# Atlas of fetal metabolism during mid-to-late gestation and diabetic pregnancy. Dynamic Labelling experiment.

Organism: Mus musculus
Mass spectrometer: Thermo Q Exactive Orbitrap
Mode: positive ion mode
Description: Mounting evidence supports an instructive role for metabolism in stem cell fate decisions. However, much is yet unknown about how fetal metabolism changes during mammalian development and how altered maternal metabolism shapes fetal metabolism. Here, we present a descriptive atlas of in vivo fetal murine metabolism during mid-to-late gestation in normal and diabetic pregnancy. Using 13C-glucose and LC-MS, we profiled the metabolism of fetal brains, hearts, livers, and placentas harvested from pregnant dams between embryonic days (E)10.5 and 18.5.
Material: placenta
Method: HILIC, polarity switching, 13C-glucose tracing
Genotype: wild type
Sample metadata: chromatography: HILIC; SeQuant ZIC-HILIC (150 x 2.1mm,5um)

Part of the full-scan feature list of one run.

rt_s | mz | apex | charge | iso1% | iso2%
1280 | 612.817 | 6.1e3 | - | - | -
1280 | 105.074 | 4.1e3 | - | - | -
1280 | 221.979 | 3.0e3 | - | - | -
1280 | 284.920 | 2.8e3 | - | - | -
1284 | 234.089 | 5.3e3 | - | - | -
1284 | 274.959 | 4.4e3 | - | - | -
1287 | 142.005 | 7.9e3 | - | - | -
1287 | 223.980 | 5.4e3 | - | - | -
1287 | 569.955 | 4.7e3 | - | - | -
1287 | 124.097 | 4.1e3 | - | - | -
1287 | 542.814 | 3.9e3 | - | - | -
1287 | 156.110 | 3.5e3 | - | - | -
1287 | 234.067 | 3.4e3 | - | - | -
1287 | 220.924 | 3.3e3 | - | - | -
1287 | 376.837 | 3.1e3 | - | - | -
1287 | 165.054 | 3.0e3 | - | - | -
1290 | 322.921 | 2.7e3 | - | - | -
1293 | 219.982 | 2.2e4 | - | - | -
1293 | 300.909 | 3.4e3 | - | - | -
1297 | 278.927 | 8.6e3 | - | - | -
1297 | 774.776 | 4.2e3 | - | - | -
1297 | 322.905 | 4.2e3 | - | - | -
1297 | 344.887 | 3.8e3 | - | - | -
1297 | 153.066 | 3.6e3 | - | - | -
1297 | 187.096 | 3.6e3 | - | - | -
1297 | 184.920 | 3.3e3 | - | - | -
1297 | 138.017 | 3.2e3 | - | - | -
1297 | 366.868 | 3.2e3 | - | - | -
1297 | 169.133 | 3.0e3 | - | - | -
1297 | 227.200 | 2.4e3 | - | - | -
1300 | 126.055 | 4.7e3 | - | - | -
1300 | 340.915 | 3.8e3 | - | - | -
1300 | 224.127 | 3.2e3 | - | - | -
1300 | 240.918 | 2.9e3 | - | - | -
1300 | 347.965 | 2.5e3 | - | - | -
1304 | 212.081 | 1.9e4 | - | - | -
1304 | 276.940 | 6.9e3 | - | - | -
1304 | 538.838 | 6.5e3 | - | - | -
1304 | 240.943 | 4.0e3 | - | - | -
1304 | 262.143 | 3.3e3 | - | - | -
1304 | 206.067 | 3.2e3 | - | - | -
1304 | 231.134 | 3.1e3 | - | - | -
1304 | 382.844 | 3.0e3 | - | - | -
1307 | 120.024 | 9.6e4 | - | - | -
1307 | 200.950 | 9.9e3 | - | - | -
1307 | 195.982 | 5.9e3 | - | - | -
1307 | 236.081 | 4.8e3 | - | - | -
1307 | 594.807 | 4.4e3 | - | - | -
1307 | 173.092 | 3.9e3 | - | - | -
1310 | 299.956 | 3.8e3 | - | - | -
1310 | 322.878 | 3.7e3 | - | - | -
1310 | 264.159 | 3.6e3 | - | - | -
1310 | 209.154 | 2.9e3 | - | - | -
1313 | 89.071 | 4.2e3 | - | - | -
1313 | 534.840 | 4.0e3 | - | - | -
1313 | 137.059 | 3.1e3 | - | - | -
1317 | 338.894 | 9.2e3 | - | - | -
1317 | 137.025 | 4.8e3 | - | - | -
1317 | 108.045 | 4.0e3 | - | - | -
1317 | 100.979 | 3.8e3 | - | - | -
1317 | 275.956 | 3.4e3 | - | - | -
1317 | 332.184 | 3.3e3 | - | - | -
1320 | 378.899 | 2.6e4 | - | - | -
1320 | 212.075 | 6.5e3 | - | - | -
1320 | 354.917 | 5.5e3 | - | - | -
1320 | 352.937 | 5.1e3 | - | - | -
1320 | 117.091 | 4.0e3 | - | - | -
1320 | 188.024 | 3.2e3 | - | - | -
1320 | 175.997 | 3.1e3 | - | - | -
1320 | 392.286 | 2.9e3 | - | - | -
1323 | 193.094 | 8.1e4 | - | - | -
1323 | 212.108 | 1.8e4 | - | - | -
1323 | 78.014 | 6.7e3 | - | - | -
1323 | 360.901 | 6.2e3 | - | - | -
1323 | 212.059 | 4.9e3 | - | - | -
1323 | 130.123 | 3.4e3 | - | - | -
1323 | 493.864 | 3.2e3 | - | - | -
1323 | 131.081 | 2.8e3 | - | - | -
1323 | 138.066 | 2.4e3 | - | - | -
1327 | 585.989 | 5.4e3 | - | - | -
1327 | 129.127 | 4.0e3 | - | - | -
1327 | 228.123 | 3.8e3 | - | - | -
1327 | 317.942 | 2.5e3 | - | - | -
1330 | 104.071 | 8.2e4 | - | - | -
1330 | 119.040 | 6.6e4 | - | - | -
1330 | 136.021 | 5.2e4 | - | - | -
1330 | 102.013 | 4.5e4 | - | - | -
1330 | 257.967 | 2.8e4 | - | - | -
1330 | 274.993 | 2.6e4 | - | - | -
1330 | 145.019 | 2.2e4 | - | - | -
1330 | 256.933 | 1.9e4 | - | - | -
1330 | 179.990 | 1.5e4 | - | - | -
1330 | 453.870 | 1.4e4 | - | - | -
1330 | 163.029 | 1.3e4 | - | - | -
1330 | 178.956 | 9.5e3 | - | - | -
1330 | 178.969 | 8.8e3 | - | - | -
1330 | 156.002 | 7.2e3 | - | - | -
1330 | 199.997 | 6.4e3 | - | - | -
1330 | 173.017 | 5.6e3 | - | - | -
1330 | 356.891 | 5.3e3 | - | - | -
